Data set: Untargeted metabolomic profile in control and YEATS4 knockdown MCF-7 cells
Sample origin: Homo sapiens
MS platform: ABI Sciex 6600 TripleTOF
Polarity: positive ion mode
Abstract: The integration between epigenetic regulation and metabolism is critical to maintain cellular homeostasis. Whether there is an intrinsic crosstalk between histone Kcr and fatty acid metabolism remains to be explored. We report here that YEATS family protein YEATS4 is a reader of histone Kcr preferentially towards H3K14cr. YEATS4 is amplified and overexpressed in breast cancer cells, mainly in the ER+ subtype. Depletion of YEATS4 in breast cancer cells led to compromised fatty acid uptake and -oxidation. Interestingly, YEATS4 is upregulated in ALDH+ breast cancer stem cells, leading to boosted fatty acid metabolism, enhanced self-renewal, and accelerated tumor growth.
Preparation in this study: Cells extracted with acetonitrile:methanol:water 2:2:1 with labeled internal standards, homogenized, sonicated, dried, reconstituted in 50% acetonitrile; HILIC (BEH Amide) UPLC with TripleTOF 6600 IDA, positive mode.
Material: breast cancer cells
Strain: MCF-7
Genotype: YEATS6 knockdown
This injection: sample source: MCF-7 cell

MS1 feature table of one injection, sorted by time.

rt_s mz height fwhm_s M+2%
426 1006.513 1.8e3 3 -
426 328.070 1.7e3 4 -
426 244.175 1.4e3 7 -
427 586.261 1.4e4 3 -
427 330.086 1.1e4 10 -
427 302.076 8.7e3 8 -
427 134.031 8.0e3 18 -
427 324.059 6.0e3 5 -
427 793.468 5.0e3 4 -
427 800.801 3.5e3 4 -
427 111.078 3.3e3 13 -
427 378.072 2.8e3 4 -
427 374.229 2.6e3 6 -
427 168.071 2.5e3 8 -
427 420.180 2.2e3 4 -
427 140.006 2.1e3 48 -
427 266.052 1.8e3 7 -
427 314.133 1.5e3 16 -
427 160.047 1.4e3 25 -
428 245.067 8.0e3 8 -
428 1189.703 5.1e3 4 -
428 622.800 2.4e3 3 -
428 358.136 2.4e3 8 -
428 93.047 2.3e3 12 -
428 261.040 1.8e3 5 -
428 928.572 1.7e3 13 -
428 661.145 1.4e3 12 -
429 604.331 3.7e3 4 -
429 651.397 3.6e3 4 -
429 692.355 2.9e3 4 -
429 315.184 1.7e3 7 -
429 435.136 1.5e3 4 -
429 280.106 1.5e3 37 -
429 939.560 1.4e3 6 -
429 527.179 5.9e3 7 -
429 272.182 5.3e3 14 -
429 349.197 2.4e3 4 -
429 609.276 1.6e3 3 -
430 560.301 1.3e4 5 -
430 246.190 4.4e3 8 -
